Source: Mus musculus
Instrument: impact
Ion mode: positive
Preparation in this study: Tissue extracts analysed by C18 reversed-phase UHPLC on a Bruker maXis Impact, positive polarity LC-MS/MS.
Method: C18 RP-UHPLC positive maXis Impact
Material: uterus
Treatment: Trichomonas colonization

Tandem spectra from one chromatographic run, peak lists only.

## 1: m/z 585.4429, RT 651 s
585.441(1.000);
158.961(0.306);
226.946(0.274);
243.939(0.086);
216.921(0.073);
90.974(0.065);
362.914(0.054)

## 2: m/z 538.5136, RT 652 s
264.265(1.000);
265.267(0.221);
282.275(0.163);
252.266(0.116);
129.986(0.058);
283.279(0.046);
520.504(0.034);
265.956(0.027);
226.949(0.025);
158.961(0.024)

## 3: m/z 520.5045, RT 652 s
264.265(1.000);
265.269(0.260);
282.276(0.203);
252.265(0.152);
158.966(0.048);
520.509(0.046);
90.978(0.045);
517.363(0.044);
283.273(0.040);
216.918(0.039)

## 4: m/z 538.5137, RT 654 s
264.265(1.000);
265.268(0.209);
282.275(0.169);
252.266(0.121);
129.985(0.040);
283.279(0.037);
520.505(0.032);
253.267(0.026);
265.958(0.023);
536.606(0.020)

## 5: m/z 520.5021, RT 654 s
264.265(1.000);
265.268(0.212);
282.276(0.184);
252.266(0.124);
283.277(0.045);
520.503(0.036);
90.975(0.030);
216.920(0.029);
158.960(0.027);
226.949(0.024)

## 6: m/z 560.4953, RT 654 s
560.494(1.000);
158.961(0.160);
226.948(0.123);
90.977(0.065);
218.913(0.061);
557.399(0.056)

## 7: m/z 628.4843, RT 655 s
560.497(1.000);
561.499(0.363);
226.946(0.176);
158.962(0.162);
216.920(0.069);
562.500(0.069);
90.976(0.068);
218.917(0.068);
560.398(0.026)

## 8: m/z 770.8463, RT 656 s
226.948(1.000);
362.922(0.209);
158.963(0.170);
430.909(0.122);
265.959(0.077);
294.937(0.052);
90.976(0.050);
227.947(0.045);
129.986(0.034);
228.953(0.027)

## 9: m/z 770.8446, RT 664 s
226.948(1.000);
158.963(0.197);
362.921(0.183);
430.907(0.100);
265.961(0.076);
294.936(0.066);
90.977(0.048);
129.984(0.036);
197.970(0.024)

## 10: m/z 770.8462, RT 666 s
226.948(1.000);
158.961(0.237);
430.909(0.186);
362.923(0.144);
265.958(0.107);
294.933(0.076);
90.977(0.067);
227.951(0.044);
566.876(0.029);
728.464(0.028)

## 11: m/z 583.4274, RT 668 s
583.428(1.000);
226.950(0.332);
158.961(0.312);
483.339(0.188);
243.942(0.119);
90.977(0.118);
187.069(0.107);
498.364(0.106);
242.924(0.067);
499.360(0.067)

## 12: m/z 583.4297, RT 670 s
583.429(1.000);
226.948(0.290);
498.365(0.234);
187.069(0.145);
158.963(0.139);
483.342(0.116);
90.977(0.085);
484.343(0.082);
555.431(0.080);
242.922(0.045)

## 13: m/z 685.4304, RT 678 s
685.431(1.000);
226.949(0.020);
682.469(0.013);
682.794(0.009);
216.916(0.009);
158.962(0.008)

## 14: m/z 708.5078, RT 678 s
607.386(1.000);
551.324(0.901);
663.450(0.857);
495.262(0.625);
608.391(0.502);
664.452(0.424);
552.327(0.359);
496.264(0.189);
439.199(0.100);
665.456(0.094)

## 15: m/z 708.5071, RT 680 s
607.387(1.000);
551.323(0.938);
663.448(0.822);
495.262(0.698);
608.390(0.467);
664.453(0.429);
552.328(0.320);
496.267(0.206);
439.197(0.112);
665.452(0.109)

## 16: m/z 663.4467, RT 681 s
495.262(1.000);
551.324(0.780);
607.389(0.491);
496.266(0.386);
552.329(0.297);
439.197(0.250);
608.393(0.227);
663.446(0.221);
226.950(0.111);
440.204(0.084)

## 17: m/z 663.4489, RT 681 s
495.263(1.000);
551.323(0.711);
607.386(0.375);
496.266(0.356);
439.199(0.339);
552.326(0.291);
608.391(0.193);
663.451(0.172);
440.203(0.105);
383.136(0.085)

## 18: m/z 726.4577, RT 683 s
685.432(1.000);
686.436(0.462);
687.438(0.105)

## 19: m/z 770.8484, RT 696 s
226.949(1.000);
362.924(0.188);
158.963(0.142);
430.909(0.130);
265.960(0.072);
294.935(0.064);
227.953(0.060);
90.976(0.056);
498.899(0.024);
431.910(0.021)

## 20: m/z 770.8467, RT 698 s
226.949(1.000);
362.923(0.215);
158.963(0.161);
430.911(0.122);
294.937(0.093);
265.961(0.070);
90.976(0.064);
227.953(0.044);
498.898(0.027);
226.902(0.027)

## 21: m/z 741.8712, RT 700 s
265.961(1.000);
226.950(0.840);
158.965(0.183);
401.933(0.125);
129.986(0.114);
599.488(0.114);
362.919(0.103);
197.971(0.082);
294.937(0.078);
469.919(0.073)

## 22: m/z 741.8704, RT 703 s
226.949(1.000);
265.960(0.845);
129.987(0.404);
158.964(0.242);
362.928(0.157);
599.495(0.140);
401.931(0.125);
197.973(0.105);
333.945(0.074);
600.497(0.071)

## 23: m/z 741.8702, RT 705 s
265.961(1.000);
226.949(0.693);
158.961(0.193);
129.985(0.171);
401.936(0.124);
362.922(0.121);
599.500(0.118);
197.972(0.100);
90.979(0.068);
200.949(0.064)

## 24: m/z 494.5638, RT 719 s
494.564(1.000);
158.963(0.277);
226.950(0.196);
90.977(0.176);
492.549(0.101);
270.310(0.027);
242.285(0.025);
129.986(0.019);
288.150(0.015)

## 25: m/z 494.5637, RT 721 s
494.566(1.000);
158.963(0.202);
226.950(0.120);
90.977(0.115);
492.551(0.102);
242.283(0.027);
270.312(0.021)

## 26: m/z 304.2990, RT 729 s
304.298(1.000);
80.051(0.086)

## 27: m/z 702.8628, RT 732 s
226.950(1.000);
158.963(0.268);
362.925(0.165);
184.072(0.090);
90.977(0.075);
430.914(0.069);
294.938(0.064);
227.953(0.041)
